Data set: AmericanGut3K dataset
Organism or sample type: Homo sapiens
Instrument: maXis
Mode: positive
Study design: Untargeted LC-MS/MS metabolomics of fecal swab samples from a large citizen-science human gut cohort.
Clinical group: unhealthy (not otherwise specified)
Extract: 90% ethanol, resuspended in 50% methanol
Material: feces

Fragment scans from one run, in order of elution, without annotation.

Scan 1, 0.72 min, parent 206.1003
mass=116.0489;height=2|mass=117.0614;height=3|mass=118.0670;height=6|mass=119.0694;height=3|mass=122.0728;height=1|mass=132.0821;height=9
mass=142.0678;height=6|mass=143.0762;height=2|mass=143.9981;height=2|mass=144.0810;height=13|mass=146.0614;height=31|mass=147.0635;height=5
mass=155.0552;height=2|mass=159.0903;height=3|mass=161.0811;height=2|mass=170.0557;height=3|mass=177.9228;height=2|mass=183.1230;height=2
mass=184.9984;height=2|mass=187.0831;height=1|mass=188.0708;height=100|mass=189.0752;height=15|mass=197.0765;height=1|mass=206.0988;height=3

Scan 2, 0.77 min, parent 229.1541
mass=74.9510;height=8|mass=82.9153;height=15|mass=86.0952;height=24|mass=89.0583;height=7|mass=116.0702;height=47|mass=135.9447;height=5
mass=136.9547;height=7|mass=145.9258;height=9|mass=148.0345;height=6|mass=163.9434;height=9|mass=173.9633;height=11|mass=181.9755;height=7
mass=182.0936;height=13|mass=202.0852;height=5|mass=204.9642;height=11|mass=208.9728;height=7|mass=221.8970;height=6|mass=229.1516;height=100

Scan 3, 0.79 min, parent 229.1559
mass=86.0942;height=32|mass=87.1004;height=7|mass=97.9905;height=5|mass=116.0713;height=100|mass=125.0994;height=7|mass=132.0986;height=9
mass=135.9423;height=6|mass=165.0498;height=6|mass=174.9782;height=5|mass=177.1092;height=4|mass=181.9484;height=5|mass=183.1323;height=8
mass=204.9617;height=4|mass=210.0792;height=5|mass=220.0038;height=8|mass=229.1523;height=86

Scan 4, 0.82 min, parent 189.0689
mass=118.0650;height=16|mass=143.0743;height=17|mass=144.0777;height=39|mass=145.0839;height=10|mass=146.0603;height=100|mass=146.9962;height=11
mass=151.8470;height=10|mass=165.1087;height=12|mass=165.9648;height=5|mass=170.0627;height=11|mass=171.0652;height=8|mass=177.9786;height=11
mass=189.0728;height=15

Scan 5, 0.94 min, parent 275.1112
mass=101.0031;height=8|mass=160.0394;height=9|mass=174.9879;height=8|mass=181.0794;height=9|mass=195.0970;height=6|mass=217.1472;height=9
mass=252.0641;height=10|mass=253.9740;height=12|mass=256.1160;height=8|mass=259.1055;height=10|mass=261.9468;height=15|mass=264.9881;height=8
mass=265.1501;height=13|mass=275.1113;height=100

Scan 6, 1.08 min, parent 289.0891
mass=118.0845;height=7|mass=143.0883;height=8|mass=143.1163;height=5|mass=144.1047;height=8|mass=145.0456;height=5|mass=155.0460;height=8
mass=161.0467;height=6|mass=171.1178;height=5|mass=175.0368;height=5|mass=177.0213;height=7|mass=177.0469;height=6|mass=179.0718;height=6
mass=191.0885;height=7|mass=217.1555;height=5|mass=227.1797;height=5|mass=228.0710;height=9|mass=231.0832;height=17|mass=236.9529;height=5
mass=247.0821;height=8|mass=248.1744;height=4|mass=252.9430;height=5|mass=260.0858;height=4|mass=265.0457;height=5|mass=265.0770;height=6
mass=267.1390;height=5|mass=269.1399;height=5|mass=271.1114;height=4|mass=279.0677;height=7|mass=286.0436;height=5|mass=289.0901;height=100

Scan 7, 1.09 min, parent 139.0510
mass=92.9524;height=8|mass=100.0296;height=10|mass=104.0294;height=16|mass=121.9713;height=7|mass=122.0628;height=5|mass=126.0441;height=34
mass=126.9745;height=8|mass=139.0514;height=100

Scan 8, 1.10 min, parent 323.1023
mass=126.0554;height=3|mass=145.0169;height=14|mass=147.1167;height=3|mass=163.0294;height=3|mass=178.0839;height=3|mass=181.0407;height=6
mass=189.0778;height=3|mass=207.0517;height=17|mass=208.0554;height=2|mass=214.0856;height=3|mass=219.1442;height=2|mass=221.0153;height=3
mass=222.0907;height=2|mass=230.9536;height=4|mass=233.0657;height=7|mass=234.0752;height=2|mass=235.1549;height=3|mass=251.0797;height=22
mass=259.0831;height=3|mass=261.1663;height=3|mass=277.0061;height=4|mass=277.0968;height=100|mass=278.1022;height=13|mass=280.9818;height=2
mass=284.1097;height=3|mass=287.1091;height=3|mass=292.1616;height=5|mass=295.1084;height=18|mass=299.1363;height=4|mass=301.2267;height=3
mass=312.8807;height=2|mass=313.1069;height=5|mass=321.1479;height=2|mass=321.2480;height=3|mass=323.1023;height=10

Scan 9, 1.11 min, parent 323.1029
mass=79.0196;height=4|mass=83.0502;height=3|mass=100.0208;height=3|mass=109.0273;height=3|mass=145.0200;height=12|mass=158.9075;height=4
mass=163.0275;height=4|mass=181.0385;height=3|mass=189.0437;height=9|mass=207.0537;height=22|mass=208.0607;height=4|mass=217.0918;height=3
mass=225.0584;height=2|mass=233.0774;height=5|mass=251.0817;height=28|mass=255.1129;height=2|mass=261.0814;height=2|mass=273.1707;height=4
mass=274.9211;height=3|mass=277.0373;height=3|mass=277.0956;height=100|mass=278.0999;height=15|mass=295.1074;height=9|mass=303.1214;height=4
mass=313.0597;height=2|mass=314.1031;height=5|mass=321.1278;height=3|mass=323.1028;height=11

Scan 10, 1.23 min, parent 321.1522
mass=120.0795;height=4|mass=121.0084;height=6|mass=126.0709;height=6|mass=132.1004;height=6|mass=133.0626;height=8|mass=156.0775;height=6
mass=199.1031;height=5|mass=200.1751;height=5|mass=219.1485;height=5|mass=230.0732;height=6|mass=234.8748;height=5|mass=242.0450;height=6
mass=260.1019;height=6|mass=277.0942;height=7|mass=303.1413;height=71|mass=304.1177;height=4|mass=304.1456;height=11|mass=305.0546;height=6
mass=305.1489;height=7|mass=321.1495;height=100

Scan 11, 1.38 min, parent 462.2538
mass=86.0941;height=7|mass=89.0600;height=27|mass=96.0473;height=9|mass=97.0607;height=8|mass=113.0609;height=7|mass=133.0906;height=19
mass=152.0725;height=11|mass=156.0718;height=7|mass=184.0600;height=8|mass=187.0294;height=11|mass=188.0817;height=8|mass=195.0508;height=8
mass=201.1211;height=9|mass=211.0635;height=6|mass=215.1147;height=15|mass=239.1476;height=6|mass=261.1245;height=15|mass=265.0824;height=8
mass=279.0717;height=9|mass=281.9785;height=7|mass=283.1761;height=100|mass=284.0567;height=9|mass=284.1681;height=9|mass=288.8624;height=7
mass=305.0679;height=8|mass=324.2023;height=7|mass=327.1847;height=6|mass=329.0149;height=8|mass=348.1584;height=7|mass=373.3099;height=7
mass=378.9849;height=11|mass=406.0432;height=13|mass=413.0981;height=10|mass=428.1788;height=8|mass=445.2458;height=8|mass=448.7782;height=9

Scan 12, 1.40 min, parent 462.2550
mass=85.0243;height=11|mass=89.0608;height=8|mass=91.0384;height=8|mass=111.0477;height=11|mass=133.0894;height=8|mass=143.0699;height=11
mass=151.0903;height=6|mass=169.0753;height=7|mass=176.0743;height=7|mass=189.0672;height=10|mass=195.1256;height=8|mass=203.0968;height=8
mass=224.9419;height=11|mass=238.9379;height=10|mass=249.0950;height=8|mass=257.1477;height=11|mass=283.1745;height=100|mass=284.1706;height=8
mass=309.9874;height=11|mass=322.1921;height=10|mass=336.9203;height=10|mass=338.1503;height=7|mass=351.0730;height=10|mass=351.1725;height=6
mass=381.1281;height=8|mass=385.3572;height=7|mass=390.0981;height=7|mass=398.2291;height=6|mass=399.1224;height=8|mass=403.2302;height=7
mass=426.0865;height=7|mass=438.5305;height=10|mass=444.1994;height=11|mass=453.2285;height=10|mass=459.1244;height=9|mass=460.2002;height=16

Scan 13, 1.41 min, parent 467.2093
mass=137.0556;height=5|mass=143.0289;height=3|mass=163.1417;height=4|mass=196.1320;height=4|mass=206.1238;height=4|mass=218.0952;height=5
mass=259.0981;height=7|mass=280.8173;height=5|mass=283.1196;height=4|mass=284.1754;height=3|mass=287.1371;height=4|mass=305.1544;height=4
mass=307.0711;height=4|mass=317.0767;height=4|mass=329.1884;height=5|mass=337.1528;height=8|mass=340.1105;height=3|mass=342.9992;height=4
mass=347.1019;height=4|mass=349.1760;height=5|mass=360.0824;height=5|mass=364.1531;height=4|mass=370.0804;height=4|mass=373.1802;height=4
mass=448.1466;height=5|mass=451.1831;height=5|mass=465.0591;height=3|mass=465.1363;height=100|mass=465.2060;height=5|mass=467.2143;height=61

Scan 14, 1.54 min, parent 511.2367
mass=113.0526;height=3|mass=122.0625;height=3|mass=140.0617;height=3|mass=145.0994;height=3|mass=212.0991;height=3|mass=215.0759;height=3
mass=220.1879;height=3|mass=230.0105;height=3|mass=253.0802;height=4|mass=260.9311;height=2|mass=292.1246;height=3|mass=303.0809;height=3
mass=307.0887;height=3|mass=318.3201;height=4|mass=331.1571;height=3|mass=337.0453;height=3|mass=346.1250;height=3|mass=347.7384;height=3
mass=349.0957;height=3|mass=349.1455;height=5|mass=349.1844;height=16|mass=350.1979;height=4|mass=351.1944;height=4|mass=365.1125;height=4
mass=369.1847;height=3|mass=372.9551;height=3|mass=394.1657;height=2|mass=403.0389;height=3|mass=407.2422;height=3|mass=428.2073;height=3
mass=465.2865;height=3|mass=469.9598;height=2|mass=508.2402;height=7|mass=509.1543;height=7|mass=509.1859;height=5|mass=511.2390;height=100

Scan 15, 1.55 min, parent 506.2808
mass=84.0813;height=3|mass=89.0552;height=5|mass=90.0661;height=5|mass=127.0414;height=4|mass=131.0716;height=9|mass=133.0840;height=18
mass=153.0537;height=5|mass=153.1046;height=7|mass=174.0556;height=4|mass=176.0377;height=3|mass=177.1100;height=15|mass=178.1203;height=3
mass=181.0829;height=4|mass=221.1245;height=4|mass=223.0412;height=5|mass=259.0780;height=4|mass=265.1674;height=5|mass=314.1016;height=3
mass=327.1992;height=100|mass=328.2036;height=3|mass=328.8406;height=4|mass=329.2092;height=3|mass=349.1816;height=3|mass=386.3222;height=4
mass=390.2130;height=5|mass=393.1743;height=4|mass=393.2356;height=4|mass=442.2319;height=4|mass=445.9844;height=4|mass=452.3198;height=3
mass=473.1799;height=4|mass=487.1371;height=3|mass=487.1812;height=5|mass=503.2163;height=3|mass=504.1601;height=5|mass=504.6840;height=4

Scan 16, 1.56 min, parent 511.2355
mass=123.0521;height=2|mass=140.0696;height=2|mass=143.0685;height=2|mass=177.1134;height=2|mass=179.0646;height=2|mass=188.0881;height=2
mass=201.0970;height=2|mass=208.1060;height=2|mass=213.1246;height=1|mass=271.1021;height=2|mass=279.0272;height=1|mass=309.0067;height=2
mass=312.7714;height=2|mass=323.1499;height=2|mass=329.2057;height=4|mass=331.1713;height=1|mass=349.1508;height=2|mass=349.1839;height=7
mass=350.1860;height=3|mass=353.1109;height=2|mass=381.7189;height=1|mass=414.0365;height=2|mass=415.1768;height=2|mass=419.0016;height=2
mass=432.8462;height=2|mass=435.2283;height=2|mass=442.6741;height=3|mass=450.1906;height=2|mass=483.8128;height=2|mass=495.2273;height=2
mass=504.9112;height=3|mass=508.2396;height=4|mass=509.0883;height=2|mass=509.1605;height=19|mass=509.2508;height=4|mass=511.2379;height=100

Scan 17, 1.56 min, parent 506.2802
mass=130.0585;height=6|mass=131.0665;height=5|mass=133.0895;height=10|mass=134.0957;height=5|mass=170.0536;height=6|mass=176.0683;height=14
mass=177.1154;height=14|mass=198.1098;height=6|mass=201.0670;height=7|mass=219.0196;height=5|mass=221.1359;height=8|mass=222.0817;height=16
mass=230.0930;height=7|mass=234.0726;height=5|mass=254.9331;height=5|mass=261.1116;height=6|mass=283.1386;height=4|mass=291.1427;height=5
mass=301.0833;height=7|mass=304.9778;height=5|mass=323.1870;height=5|mass=327.2047;height=100|mass=328.2064;height=28|mass=350.1821;height=6
mass=386.2006;height=6|mass=403.2087;height=6|mass=438.0991;height=6|mass=441.0475;height=5|mass=468.3234;height=5|mass=471.0989;height=5
mass=477.1458;height=5|mass=487.1794;height=9|mass=503.1362;height=11|mass=503.2222;height=6|mass=504.2471;height=20|mass=506.2863;height=34

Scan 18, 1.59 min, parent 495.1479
mass=136.0796;height=7|mass=143.0801;height=7|mass=144.0903;height=10|mass=177.1106;height=9|mass=215.0862;height=7|mass=245.1917;height=10
mass=259.1122;height=7|mass=266.1423;height=7|mass=268.1212;height=10|mass=270.0710;height=11|mass=278.0462;height=12|mass=285.0967;height=8
mass=315.0489;height=9|mass=328.1553;height=7|mass=329.8776;height=7|mass=335.8106;height=6|mass=337.1199;height=10|mass=349.0382;height=7
mass=349.1386;height=7|mass=355.0474;height=10|mass=366.2285;height=14|mass=375.1945;height=30|mass=376.9883;height=8|mass=416.2163;height=11
mass=417.2150;height=10|mass=420.2005;height=9|mass=420.4467;height=8|mass=424.1933;height=9|mass=439.2607;height=7|mass=460.2276;height=12
mass=461.1004;height=7|mass=469.1931;height=7|mass=489.7971;height=7|mass=492.6602;height=7|mass=493.2449;height=9|mass=495.1471;height=100

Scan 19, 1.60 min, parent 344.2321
mass=86.0968;height=4|mass=89.0602;height=30|mass=91.0757;height=2|mass=109.0987;height=2|mass=133.0853;height=35|mass=134.0874;height=3
mass=163.1004;height=2|mass=177.1115;height=16|mass=178.1145;height=1|mass=186.1230;height=2|mass=190.0959;height=2|mass=195.0741;height=2
mass=198.0447;height=2|mass=200.0645;height=1|mass=200.1453;height=2|mass=201.1095;height=1|mass=211.0748;height=2|mass=214.0508;height=1
mass=215.0867;height=2|mass=221.1370;height=6|mass=239.1456;height=2|mass=240.1709;height=2|mass=250.1081;height=1|mass=266.1786;height=2
mass=279.7967;height=2|mass=281.0612;height=2|mass=283.1726;height=4|mass=309.1911;height=2|mass=310.0633;height=2|mass=313.1492;height=1
mass=327.2005;height=100|mass=328.2042;height=17|mass=329.2090;height=2|mass=342.1096;height=1|mass=342.6979;height=2|mass=344.2305;height=11

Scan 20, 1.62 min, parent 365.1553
mass=136.0711;height=2|mass=161.1307;height=3|mass=162.0771;height=3|mass=165.0903;height=2|mass=181.0620;height=3|mass=182.0850;height=5
mass=193.0820;height=4|mass=213.2115;height=3|mass=215.0623;height=3|mass=231.0102;height=4|mass=235.1430;height=2|mass=251.0850;height=4
mass=252.1349;height=3|mass=253.0451;height=3|mass=261.1600;height=3|mass=270.0703;height=4|mass=270.1007;height=3|mass=274.0114;height=2
mass=283.1266;height=3|mass=285.0836;height=3|mass=289.1264;height=3|mass=308.6630;height=3|mass=319.9979;height=3|mass=321.1133;height=3
mass=329.2826;height=4|mass=337.2060;height=6|mass=343.0053;height=3|mass=343.6502;height=3|mass=345.1478;height=4|mass=346.2280;height=2
mass=347.1601;height=3|mass=347.1934;height=3|mass=353.1102;height=3|mass=363.1078;height=3|mass=363.1616;height=35|mass=365.1566;height=100

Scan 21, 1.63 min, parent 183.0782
mass=97.9705;height=1|mass=100.9861;height=1|mass=113.0365;height=1|mass=118.9978;height=1|mass=120.8864;height=1|mass=126.0427;height=2
mass=133.0914;height=1|mass=136.0958;height=1|mass=138.0409;height=1|mass=139.0511;height=9|mass=139.1163;height=1|mass=145.0146;height=1
mass=147.0823;height=1|mass=148.0556;height=1|mass=159.9707;height=2|mass=160.0610;height=1|mass=161.0645;height=20|mass=163.0287;height=5
mass=164.0316;height=1|mass=165.0487;height=1|mass=165.0957;height=1|mass=168.0535;height=1|mass=173.9990;height=1|mass=174.0714;height=1
mass=177.9763;height=1|mass=181.0072;height=1|mass=181.0373;height=1|mass=183.0781;height=100

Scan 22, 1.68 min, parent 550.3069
mass=89.0597;height=11|mass=95.0836;height=3|mass=133.0845;height=22|mass=134.0867;height=3|mass=144.0626;height=5|mass=177.1100;height=10
mass=179.0630;height=3|mass=194.0791;height=3|mass=200.1363;height=3|mass=239.0849;height=3|mass=239.1577;height=3|mass=242.9370;height=4
mass=256.2245;height=4|mass=275.0933;height=3|mass=291.0694;height=3|mass=295.1753;height=3|mass=316.9730;height=3|mass=340.9467;height=4
mass=371.0672;height=4|mass=371.2277;height=100|mass=372.2327;height=11|mass=373.2266;height=3|mass=382.9683;height=3|mass=393.2215;height=4
mass=397.1518;height=4|mass=411.1100;height=3|mass=437.2349;height=11|mass=438.2494;height=3|mass=453.1512;height=4|mass=458.0918;height=3
mass=468.2439;height=3|mass=531.1997;height=8|mass=532.2015;height=3|mass=548.1790;height=5|mass=548.2803;height=5|mass=550.3074;height=41

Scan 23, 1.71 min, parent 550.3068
mass=120.0844;height=8|mass=133.0880;height=20|mass=148.0498;height=8|mass=163.0404;height=12|mass=176.0697;height=21|mass=177.1134;height=18
mass=185.1405;height=9|mass=215.1419;height=8|mass=219.0241;height=9|mass=261.1153;height=9|mass=286.1839;height=8|mass=371.2254;height=100
mass=372.2278;height=21|mass=382.1387;height=9|mass=393.2155;height=14|mass=416.0925;height=9|mass=420.7354;height=9|mass=431.9894;height=8
mass=437.2386;height=66|mass=438.2379;height=14|mass=460.1552;height=8|mass=467.2593;height=11|mass=467.5280;height=9|mass=467.7893;height=11
mass=506.2988;height=11|mass=509.4989;height=9|mass=521.7145;height=9|mass=529.5173;height=11|mass=531.2031;height=24|mass=531.2655;height=8
mass=532.2148;height=16|mass=533.1973;height=16|mass=547.1659;height=22|mass=548.1714;height=13|mass=548.2745;height=16|mass=550.3065;height=31

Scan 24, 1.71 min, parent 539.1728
mass=99.0425;height=6|mass=107.0825;height=4|mass=115.0564;height=7|mass=124.9980;height=13|mass=148.0731;height=6|mass=187.0395;height=5
mass=204.0324;height=6|mass=207.0108;height=6|mass=211.1474;height=6|mass=215.1303;height=6|mass=228.1323;height=6|mass=239.0895;height=5
mass=251.1408;height=7|mass=269.1640;height=5|mass=271.8728;height=5|mass=292.1822;height=6|mass=299.0598;height=10|mass=345.0635;height=5
mass=345.1810;height=4|mass=360.9137;height=5|mass=382.0775;height=6|mass=385.0602;height=4|mass=397.1424;height=6|mass=399.0134;height=7
mass=404.1700;height=5|mass=408.9170;height=4|mass=411.1389;height=6|mass=414.1514;height=7|mass=418.2342;height=7|mass=423.2112;height=6
mass=427.1197;height=6|mass=432.1854;height=5|mass=437.2365;height=5|mass=467.1792;height=5|mass=537.1634;height=6|mass=539.1771;height=100

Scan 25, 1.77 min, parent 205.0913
mass=108.0466;height=1|mass=126.0442;height=2|mass=130.9562;height=1|mass=135.0508;height=1|mass=137.0089;height=1|mass=139.0506;height=1
mass=145.0173;height=3|mass=148.0560;height=2|mass=150.0274;height=1|mass=159.1175;height=1|mass=161.0650;height=11|mass=162.0705;height=1
mass=163.0042;height=1|mass=163.0275;height=3|mass=167.1718;height=1|mass=173.1394;height=1|mass=181.0387;height=1|mass=181.9986;height=1
mass=183.0779;height=18|mass=187.9559;height=1|mass=194.0845;height=1|mass=205.0912;height=100

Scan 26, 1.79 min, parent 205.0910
mass=98.0685;height=1|mass=108.0469;height=1|mass=124.0305;height=1|mass=126.0426;height=1|mass=126.1551;height=1|mass=139.0529;height=1
mass=145.0151;height=1|mass=147.0459;height=1|mass=148.0584;height=2|mass=150.0273;height=1|mass=156.0155;height=1|mass=161.0677;height=4
mass=163.0267;height=4|mass=167.9868;height=1|mass=173.0703;height=1|mass=181.0362;height=1|mass=181.9716;height=1|mass=182.0053;height=1
mass=183.0772;height=13|mass=189.0396;height=1|mass=190.0434;height=1|mass=194.0254;height=1|mass=195.8175;height=1|mass=205.0910;height=100

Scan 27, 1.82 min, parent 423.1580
mass=86.0940;height=4|mass=117.0784;height=5|mass=121.0901;height=4|mass=132.0828;height=3|mass=133.0853;height=4|mass=153.0884;height=5
mass=160.0961;height=3|mass=176.0752;height=4|mass=178.0417;height=3|mass=207.0544;height=5|mass=220.1172;height=5|mass=229.1465;height=4
mass=235.0738;height=4|mass=243.0612;height=5|mass=245.8843;height=5|mass=251.0047;height=4|mass=251.0859;height=5|mass=256.0783;height=6
mass=261.1592;height=5|mass=265.1063;height=5|mass=276.0998;height=4|mass=277.1001;height=5|mass=342.2140;height=4|mass=345.1468;height=4
mass=350.6863;height=4|mass=363.1659;height=9|mass=370.2540;height=4|mass=374.8470;height=5|mass=378.1912;height=3|mass=384.0905;height=3
mass=388.1173;height=3|mass=412.9797;height=4|mass=420.7171;height=4|mass=421.1666;height=100|mass=421.2289;height=3|mass=423.1585;height=79

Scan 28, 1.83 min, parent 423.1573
mass=99.0429;height=5|mass=105.0433;height=5|mass=136.0754;height=4|mass=165.0680;height=4|mass=167.0701;height=5|mass=168.0475;height=4
mass=173.1039;height=6|mass=189.0406;height=5|mass=195.0718;height=6|mass=200.0413;height=5|mass=207.0350;height=4|mass=208.9974;height=4
mass=210.0806;height=4|mass=216.9698;height=6|mass=234.1366;height=6|mass=236.0037;height=5|mass=263.9159;height=4|mass=265.0934;height=6
mass=275.1136;height=5|mass=283.9671;height=4|mass=287.1390;height=7|mass=303.1079;height=5|mass=306.8804;height=5|mass=335.1205;height=6
mass=342.1171;height=4|mass=352.0134;height=6|mass=363.1593;height=20|mass=380.0178;height=5|mass=393.1484;height=4|mass=403.1366;height=4
mass=406.1855;height=4|mass=415.1725;height=6|mass=421.0974;height=4|mass=421.1692;height=100|mass=421.2489;height=4|mass=423.1566;height=54

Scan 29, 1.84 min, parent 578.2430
mass=89.0581;height=5|mass=91.0774;height=9|mass=101.0028;height=6|mass=130.0639;height=5|mass=133.1009;height=6|mass=134.0873;height=6
mass=138.1025;height=7|mass=169.0486;height=7|mass=280.1959;height=6|mass=286.0598;height=5|mass=289.1258;height=6|mass=323.0739;height=6
mass=329.0684;height=10|mass=331.0319;height=5|mass=335.1623;height=5|mass=338.0717;height=5|mass=357.1072;height=6|mass=360.8878;height=5
mass=361.1736;height=6|mass=370.1790;height=7|mass=403.1008;height=8|mass=408.1060;height=6|mass=434.2493;height=5|mass=435.2144;height=5
mass=443.7050;height=7|mass=446.4262;height=9|mass=473.2419;height=6|mass=478.3099;height=6|mass=481.2631;height=100|mass=482.2619;height=21
mass=485.3056;height=9|mass=491.1958;height=5|mass=534.9296;height=8|mass=540.1204;height=7|mass=555.0826;height=8|mass=574.3127;height=5

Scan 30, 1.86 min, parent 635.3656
mass=89.0607;height=10|mass=101.9291;height=9|mass=119.0838;height=10|mass=126.0535;height=24|mass=133.0815;height=11|mass=144.0651;height=15
mass=171.0289;height=9|mass=177.1146;height=17|mass=186.0776;height=34|mass=187.0768;height=9|mass=189.1216;height=11|mass=204.0860;height=100
mass=217.8192;height=11|mass=234.1192;height=9|mass=245.0406;height=9|mass=248.1267;height=9|mass=290.0606;height=12|mass=320.9598;height=9
mass=327.1941;height=9|mass=329.1948;height=13|mass=350.1845;height=10|mass=415.2560;height=67|mass=459.2816;height=34|mass=518.0828;height=11
mass=525.2882;height=29|mass=527.2432;height=9|mass=546.9201;height=9|mass=557.6840;height=9|mass=599.1151;height=10|mass=615.3062;height=17
mass=618.3300;height=12|mass=619.3310;height=12|mass=632.2341;height=10|mass=632.3016;height=10|mass=632.3350;height=11|mass=633.3040;height=19
